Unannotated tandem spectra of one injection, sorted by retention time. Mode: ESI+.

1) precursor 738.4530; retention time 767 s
strong (>30%): 738.4609
weak (<5%): 115.0791 177.1127 329.1297 353.8109 407.2914 421.0292 475.1153 541.1729 600.7300 691.7238 708.9592 709.4617 725.2119

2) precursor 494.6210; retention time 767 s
strong (>30%): 89.0601 137.0995 144.1064 211.1291 211.1546 225.0457 234.0919 302.1048 305.0965 310.1505 334.1277 413.2675 413.3315 437.8826

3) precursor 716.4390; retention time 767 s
strong (>30%): 133.0922 177.1048 177.1139 227.0546 445.2429 479.4013 515.2802 597.5090 643.4160 657.5116 658.1902 681.4332 686.9656 695.9590

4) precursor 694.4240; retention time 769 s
strong (>30%): 221.1937 575.5204 664.9420 672.4150
medium (5-30%): 89.0600 301.0805 428.3025 620.6992 625.7302 647.8480 648.4197 659.5258 664.4109 681.6566

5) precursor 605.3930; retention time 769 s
strong (>30%): 283.0647 349.1591 605.3949
medium (5-30%): 109.1000 318.2805 399.3261 402.1645 437.2089 438.2398 455.2915 548.3582 571.3740 588.4951 594.7805

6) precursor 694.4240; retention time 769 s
strong (>30%): 694.4288
medium (5-30%): 133.0983 664.9265
weak (<5%): 156.1017 319.1460 327.2068 407.1692 479.3374 516.5527 518.2153 581.5710 604.4869 619.5237 678.7252

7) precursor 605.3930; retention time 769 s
strong (>30%): 59.0612 126.9722 180.9061 216.9301 278.9759 293.1754 328.2535 336.7979 390.2614 437.2274 485.3341 521.3759 546.9283 560.4506

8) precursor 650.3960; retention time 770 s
strong (>30%): 133.0857 133.0941 171.8352 221.1350 279.0074 469.3930 484.8256 509.0800 607.0739 615.2739 620.8817 620.9193 637.0690
medium (5-30%): 638.0851

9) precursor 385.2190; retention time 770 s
strong (>30%): 102.0152 160.9995 273.1210
medium (5-30%): 84.0938 133.0998 161.0073 179.0810 231.1064 259.0599 265.1466 274.1216 300.1994 327.1952 369.1923

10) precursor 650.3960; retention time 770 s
strong (>30%): 109.1052 133.0831 222.8894 265.1533 317.1385 407.0707 415.0002 474.3052 558.3681 606.4315 621.3967
medium (5-30%): 89.0619 131.0655 441.2599

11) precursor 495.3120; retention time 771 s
strong (>30%): 133.0844 263.0160 318.8562 367.0199 413.3126 415.3268 439.1978 455.2639 477.3918

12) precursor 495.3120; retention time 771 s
strong (>30%): 89.0605 133.0832 169.0865 181.0825 213.1691 262.9975 283.1813 291.1820 327.1573 360.1430 431.0099 463.2859
medium (5-30%): 135.1156 230.2512

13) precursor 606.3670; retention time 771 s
strong (>30%): 80.9509 89.0551 111.1260 117.0926 133.0891 175.0325 177.1117 263.2425 348.2175 469.3191 563.3878 566.3438 576.3805 576.8926

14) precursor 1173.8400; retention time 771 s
strong (>30%): 540.7465 569.3309 647.3481 686.4467 725.2414 841.4051 883.5887 1083.9148 1151.8555 1153.6035

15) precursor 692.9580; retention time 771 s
strong (>30%): 692.9572
medium (5-30%): 262.2181 301.0729 323.1292 414.2509 437.3274 466.4655 466.9364 488.2857 489.3568 511.1862 620.4211 654.3149 672.1882

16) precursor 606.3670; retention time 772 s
strong (>30%): 89.0566 102.0724 125.0922 133.0848 146.1005 175.1002 339.2440 390.2416 397.0038 401.7420 459.0903 475.2973 515.2938 543.3496

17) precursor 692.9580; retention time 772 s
strong (>30%): 89.0616 117.0899 227.1247 280.2723 448.1873 455.4319 489.3540 527.2487 534.4661 606.4031 651.9226 669.4182 676.4481 679.4178

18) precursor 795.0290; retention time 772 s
strong (>30%): 795.0388
weak (<5%): 98.1021 140.0697 175.1414 351.2469 390.8856 522.2424 598.9094 605.9316 620.4021 621.3904 679.0982 696.5958 760.4478

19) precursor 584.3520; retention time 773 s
strong (>30%): 90.0721 133.0872 133.0950 373.2447 459.2838 475.4562 484.3168 526.5348 544.4435 554.3650 555.3811 567.4917 567.5312 584.3605

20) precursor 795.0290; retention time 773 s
strong (>30%): 795.0342
medium (5-30%): 277.1081
weak (<5%): 207.0716 385.7267 483.3550 555.3785 562.5289 584.4577 596.4567 670.4568 714.9440 750.5428 768.4713 777.2142

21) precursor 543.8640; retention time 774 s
strong (>30%): 133.0853 133.1119 177.1127 189.1649 221.1331 225.1939 335.1845 354.0587 360.3313 375.3373 424.2555 463.1983 503.3135 510.3416

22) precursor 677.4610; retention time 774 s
strong (>30%): 677.4556
weak (<5%): 159.1347 233.1813 402.3779 405.1277 421.2259 474.9192 505.3493 518.4504 525.5422 554.3738 561.4491 566.2773 582.3525

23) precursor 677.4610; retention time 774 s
strong (>30%): 677.4588
medium (5-30%): 117.0987 489.3500
weak (<5%): 227.1220 233.1700 265.1844 282.9894 289.2867 424.0200 510.8358 534.3051 549.3663 576.9604 659.1209

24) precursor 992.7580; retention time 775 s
strong (>30%): 992.7439
medium (5-30%): 133.0814 133.0913 221.1467 289.9203 385.3646 510.8326 534.4224 583.1275 676.4574 679.4157 975.7062 975.7412 976.7227

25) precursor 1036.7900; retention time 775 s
strong (>30%): 1036.7780
medium (5-30%): 141.1691 177.1198 266.1832 679.4094 904.4872 905.4575 994.1192 1019.7878
weak (<5%): 504.1120 593.8810 619.0026 953.6908 1019.7493

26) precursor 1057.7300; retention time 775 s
strong (>30%): 305.2712 314.1570 545.3240 630.4065 640.2034 649.9612 652.2951 771.3401 830.5425 870.2845 975.9516 1015.0060 1030.6886

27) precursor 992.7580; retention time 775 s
strong (>30%): 992.7576
medium (5-30%): 265.1712 353.2219 354.2286 529.3263 611.9357 688.7792 738.5876 811.7817 883.7162 964.5980 975.7498 983.9546
weak (<5%): 823.4232

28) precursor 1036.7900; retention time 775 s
strong (>30%): 283.1862 309.1843 341.3421 420.0361 420.2532 493.2273 589.4291 751.5038 882.5631 913.5328 937.5129 1018.5015 1020.2251 1020.7465

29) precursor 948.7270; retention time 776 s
strong (>30%): 948.7179
medium (5-30%): 133.0855 341.3509 529.3335 607.3635 931.6915 931.7200 932.7277
weak (<5%): 89.0581 177.1116 243.1723 385.3499 651.1337 786.5182

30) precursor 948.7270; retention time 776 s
strong (>30%): 948.7310
medium (5-30%): 133.0861 486.3066 487.3306 521.1599 889.6016 931.6732 931.6938 932.7154
weak (<5%): 89.0635 500.1559 680.4055 740.2954 910.5880

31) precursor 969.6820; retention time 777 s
strong (>30%): 969.6780
medium (5-30%): 826.8047 828.7686 885.8489 932.4690 937.3040
weak (<5%): 250.1418

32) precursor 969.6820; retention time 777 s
strong (>30%): 206.1578 313.9966 596.9896 803.9902 843.0350 843.0914 868.4063 923.6519 951.2381 957.6318

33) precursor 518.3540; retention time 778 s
strong (>30%): 361.1935 417.2566
medium (5-30%): 135.0875 362.1876 418.2503 418.2682 473.3227 474.3108
weak (<5%): 317.1587 362.2040 362.2190 416.0286 473.3055 474.3484

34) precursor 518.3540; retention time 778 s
strong (>30%): 361.1879 361.2016 417.2522 417.2698 473.3177
medium (5-30%): 221.1226 326.9729 361.1679 362.2009 418.2411 418.2665 474.3137 479.3575 503.1194

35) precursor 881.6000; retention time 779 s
strong (>30%): 881.5936
weak (<5%): 401.2187 435.1830 505.3253 570.1643 601.0535 768.1243

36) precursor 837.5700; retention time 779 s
strong (>30%): 837.5693
medium (5-30%): 175.1330 355.0742 356.1059 357.0577 511.1961 687.1592 710.5110 725.4862 734.4210 781.5991 797.0197 801.4673 821.5930

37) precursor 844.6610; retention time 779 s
strong (>30%): 101.0966 177.1213 182.1153 341.3370 361.2558 386.3000 388.8461 499.0310 653.8013 728.5606 778.5660 799.6028 809.1209 838.5048

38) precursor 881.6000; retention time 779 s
strong (>30%): 881.5907
medium (5-30%): 235.1547 334.8177 495.3532 611.0378 678.8712 697.4848 736.2371
weak (<5%): 306.1011 603.6062 608.5541 823.6004 837.6049 879.5305

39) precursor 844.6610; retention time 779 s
strong (>30%): 341.3487 545.1837 799.5923 844.6546
medium (5-30%): 169.1998 215.0687 309.1901 310.8721 353.1999 507.2451 549.3250 565.3569 625.9036 827.5841

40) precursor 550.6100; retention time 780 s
strong (>30%): 161.1302 227.0627 238.1845 295.2837 296.2618 305.0027 379.7845 426.2346 430.5066 447.1437 452.0655 476.3852 509.3391 514.2380

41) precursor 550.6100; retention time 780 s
strong (>30%): 245.2241 253.1519 272.1181 275.7687 295.2527 313.2928 349.1085 359.1897 362.8088 396.9632 482.1711 514.4312 516.4026 534.4481

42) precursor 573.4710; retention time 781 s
strong (>30%): 155.0648 218.1088 233.2072 260.9295 264.2515 335.0229 511.4726 532.4025 533.3717 537.3594 546.3668 555.3773

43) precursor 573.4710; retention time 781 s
strong (>30%): 163.0706 245.8699 252.9209 263.0739 284.3058 317.1735 331.2531 512.5427 521.0482

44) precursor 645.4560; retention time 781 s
strong (>30%): 95.0080 133.0824 177.1637 250.1697 250.1842 352.2304 371.2378 393.2588 403.2744 415.0470 502.3571 586.4528 587.5204 618.2697

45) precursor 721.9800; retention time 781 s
strong (>30%): 133.0936 301.9891 347.1278 388.2263 390.2366 403.1795 403.9802 449.2053 554.2961 601.2457 665.4470 674.4131 680.9389 703.6379

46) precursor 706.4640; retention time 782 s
strong (>30%): 706.4637
medium (5-30%): 126.9736 175.1292 240.1288 240.2390 316.8662 338.2314 376.1346 377.1851 404.0732 423.2210 607.3834 614.3705 661.3965

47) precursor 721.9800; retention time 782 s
strong (>30%): 721.9778
medium (5-30%): 201.1174 217.0530 263.2901 366.1801 506.8242 603.5190 647.4481 647.5230 663.4066 664.4971 677.4121 678.0179 719.8607

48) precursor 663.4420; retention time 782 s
strong (>30%): 167.1471 171.1364 327.0695 414.7844 417.8220 553.8118 580.9682 602.4041 603.4247 605.4036 607.3987 623.2906 635.2626 663.4326

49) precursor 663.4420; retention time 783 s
strong (>30%): 663.4485
medium (5-30%): 182.8888 310.3134 551.3442 607.4022 608.4199
weak (<5%): 276.9188 345.2208 541.9401 551.3170 562.1991 585.3251 607.3821 646.2330

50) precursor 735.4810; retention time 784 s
strong (>30%): 707.4991 735.4863
medium (5-30%): 117.0954 265.0615 333.1259 547.4086 654.9567 701.4661 717.5216 723.2434
weak (<5%): 265.1347 562.3744 694.9700

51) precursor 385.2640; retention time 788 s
strong (>30%): 107.0034 137.1014 179.1016 191.1443 208.0742 221.1175 241.0767 249.1573 283.1811 319.2432 357.2704
medium (5-30%): 151.0664 225.0718 339.0798

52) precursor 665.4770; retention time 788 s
strong (>30%): 223.1744 273.1780 313.1862 367.3143 381.2248 382.3487 392.8874 409.2528 474.3060 492.3243 554.3473 612.5851 620.8949 665.4697

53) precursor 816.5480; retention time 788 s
strong (>30%): 816.5506
medium (5-30%): 139.9209 160.1422 233.1706 303.2263 306.9717 435.3761 466.3289 537.3300 551.7372 562.0064 700.5094 759.4207 771.5186

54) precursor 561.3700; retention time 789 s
strong (>30%): 179.0959 205.0847 283.2794 308.2993 315.1573 319.0833 337.2637 419.2802 431.1867 447.4235 515.3125 543.4172 543.4354

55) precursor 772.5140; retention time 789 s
strong (>30%): 110.0980 204.1096 205.0891 278.2083 295.1014 378.2984 426.2667 559.3275 668.3719 714.9942 733.0377 758.2952

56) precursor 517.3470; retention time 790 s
strong (>30%): 100.1098 100.1164 140.9689 148.9131 244.1616 276.2007 278.1406 315.1429 318.1731 331.3087 430.2165 462.2374 471.4129 477.3427

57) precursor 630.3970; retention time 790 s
strong (>30%): 153.1008 230.1111 231.1311 279.1457 374.1481 487.3504 570.3361 603.3378

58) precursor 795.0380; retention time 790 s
strong (>30%): 795.0349
medium (5-30%): 287.1036 325.9744 407.0403 471.3546 479.2513 479.2908 563.3832 627.0681 712.9424 753.0236 768.4697 777.4778

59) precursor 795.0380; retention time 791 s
strong (>30%): 795.0309
medium (5-30%): 442.3050 442.7691 515.9290 555.0347 569.9050 618.8828 680.9855
weak (<5%): 463.9232 581.0707 768.4782

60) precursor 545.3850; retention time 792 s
strong (>30%): 168.0303 211.0970 227.0894 249.1473 250.1437 303.2312 351.0767 403.0823 457.0569 504.9592

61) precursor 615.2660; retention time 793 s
strong (>30%): 80.9494 89.0615 133.0961 221.1473 257.1506 371.2566 415.2558 570.3361 597.5780
medium (5-30%): 144.0737 149.0605 365.2661 460.0282 577.4094

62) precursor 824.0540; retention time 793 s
strong (>30%): 824.0617
medium (5-30%): 251.0996 535.3909 765.5201 768.4324 772.6250
weak (<5%): 262.0731 468.0954 544.3683 580.3910 585.3297 661.4648 687.3767 741.9402

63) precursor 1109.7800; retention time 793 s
strong (>30%): 1109.7677
medium (5-30%): 611.7330 613.9993 786.5098 853.5904 1068.9331
weak (<5%): 797.3192 890.1044 1067.0555 1105.6433

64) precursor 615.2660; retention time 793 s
strong (>30%): 89.0590 177.1092 217.1961 227.1224 227.2005 281.0095 282.3160 311.3093 371.1536 415.2539 483.4048 530.3022 579.3164 599.4277

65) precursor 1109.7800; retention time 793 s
strong (>30%): 1109.7764
medium (5-30%): 463.2899 650.4543 762.5771 1034.5934

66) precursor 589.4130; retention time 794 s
strong (>30%): 589.4202
medium (5-30%): 87.0441 215.1423 250.1602 261.2147 277.2437 281.2216 536.4131 550.4343
weak (<5%): 313.1792 326.8720 451.2415 530.4274 536.4412

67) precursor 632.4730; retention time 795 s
strong (>30%): 125.1326 135.1258 278.1648 297.2764 317.1794 383.3182 409.2444 471.1356 503.4048 594.3788 604.3184 615.5460

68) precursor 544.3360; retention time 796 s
strong (>30%): 149.0563 167.0527 179.1320 216.0869 292.1845 313.1912 331.1205 455.3434 468.0747 499.2636

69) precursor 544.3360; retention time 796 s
strong (>30%): 64.9833 89.0624 94.0360 107.9639 202.0405 203.1625 228.1899 229.1617 310.8565 318.6678 343.0862 344.8930 408.4583 459.3671

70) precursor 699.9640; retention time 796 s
strong (>30%): 699.9641
medium (5-30%): 227.1871 298.1901 371.0609 533.7215 557.3751 619.9609 683.5012

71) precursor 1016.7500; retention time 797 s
strong (>30%): 1016.7490
medium (5-30%): 227.1936 227.2057 359.2848
weak (<5%): 117.0912 410.0036 588.4549 703.9544 931.5991 984.6124 1000.7384

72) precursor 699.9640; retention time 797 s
strong (>30%): 699.9744
medium (5-30%): 375.2544 383.2188 606.0813 618.9295
weak (<5%): 108.0453 210.1127 467.4648 527.4127 530.1086 551.4793 568.4427 612.4398 615.0417

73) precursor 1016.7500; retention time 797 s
strong (>30%): 1016.7460
medium (5-30%): 227.2014 228.2051
weak (<5%): 292.2278 478.0971 536.4048 667.4385 683.4727 821.5358 882.9338 976.0465 1001.7217

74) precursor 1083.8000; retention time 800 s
strong (>30%): 545.6869 1083.7994
medium (5-30%): 792.6306 994.7393 998.8207

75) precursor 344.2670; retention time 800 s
strong (>30%): 129.0727 214.1689 243.1104 256.2536 272.2145 273.1989 273.2113 290.2018 327.0836 329.2710 335.1775

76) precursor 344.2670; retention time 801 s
strong (>30%): 88.0208 95.0856 109.1022 131.0201 181.0319 225.0611 247.1503 272.1811 274.2042 303.1898 328.2631 344.2703
medium (5-30%): 109.9794 215.1065

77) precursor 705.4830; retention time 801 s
strong (>30%): 705.4889
medium (5-30%): 287.1579 309.2115 517.8328 621.4592 663.4543 670.4647 671.5327
weak (<5%): 166.1246 166.1353 233.2069 392.2291 430.0947 659.4555

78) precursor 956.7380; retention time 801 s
strong (>30%): 175.1335 175.1395 227.1996 229.2036 233.1756 334.2187 495.8551 661.4964 683.4979 922.1965

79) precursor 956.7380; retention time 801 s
strong (>30%): 227.2046 956.7285
medium (5-30%): 407.2996 561.4230 721.2872 866.4965 949.9543
weak (<5%): 229.2098 776.5312

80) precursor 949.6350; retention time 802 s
strong (>30%): 949.6375
medium (5-30%): 233.1807 517.1811 765.4796 782.5001 912.4509 930.9247
weak (<5%): 431.2547 631.3340 807.5390 848.4144 904.6065

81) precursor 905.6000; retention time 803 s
strong (>30%): 905.5977
weak (<5%): 227.1988 273.1031 410.3785 436.2231 680.4742 698.9078 758.6744 778.6216 806.4236 844.5923 866.0812 887.7168 903.7173

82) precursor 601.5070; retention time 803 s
strong (>30%): 89.0604 113.1319 117.0004 133.0833 133.0946 181.0906 235.2469 236.1709 270.2186 296.3062 471.1451 517.3942 520.9568 584.4492

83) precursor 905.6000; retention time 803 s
strong (>30%): 905.6039
weak (<5%): 175.1364 294.0910 590.4132 790.8098 864.9615 898.6550

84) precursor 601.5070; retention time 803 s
strong (>30%): 89.0539 95.0882 126.9711 147.0054 199.9617 230.1509 239.1612 308.2304 309.2782 319.2391 327.1962 475.3167 503.4122 554.2067

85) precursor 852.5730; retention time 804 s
strong (>30%): 852.5731
medium (5-30%): 357.2863 445.1315 455.2286
weak (<5%): 145.1011 384.8721 676.7534 722.3589

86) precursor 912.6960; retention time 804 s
strong (>30%): 912.7037
weak (<5%): 227.1952 227.2049 306.0896 381.1718 408.7786 576.7224 593.4287 700.4831 896.7105

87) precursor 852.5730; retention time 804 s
strong (>30%): 852.5792
medium (5-30%): 535.3369 835.8660
weak (<5%): 257.1540 329.1884 447.3488 736.4849

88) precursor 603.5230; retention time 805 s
strong (>30%): 104.1066 261.1181 302.2764 350.1414 504.3001 557.5010 585.4823
medium (5-30%): 155.0432 355.0736 393.3054 557.4147 586.3779

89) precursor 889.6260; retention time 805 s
strong (>30%): 889.6166
medium (5-30%): 117.0969
weak (<5%): 225.2222 235.1936 335.2135 433.1545 440.3062 492.3973 666.0411 789.3470 884.8737

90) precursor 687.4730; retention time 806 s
strong (>30%): 100.1186 199.1512 227.2058 267.2108 292.2408 385.2452 405.2137 503.3079 515.3625 625.5405 639.4096 655.2245 670.5836 684.8777

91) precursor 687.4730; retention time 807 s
strong (>30%): 117.0934 131.0632 177.1200 198.1120 246.1786 289.0064 339.8401 357.0723 396.7498 415.2304 515.3820 614.1597 643.4370 651.5105

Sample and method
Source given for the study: cover crops
Preparation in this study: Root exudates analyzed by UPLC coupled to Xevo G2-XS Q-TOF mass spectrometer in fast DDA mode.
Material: root exudate
Data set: CoverCrop RootExudates LCMS/MS DDA
Tags: cover crops
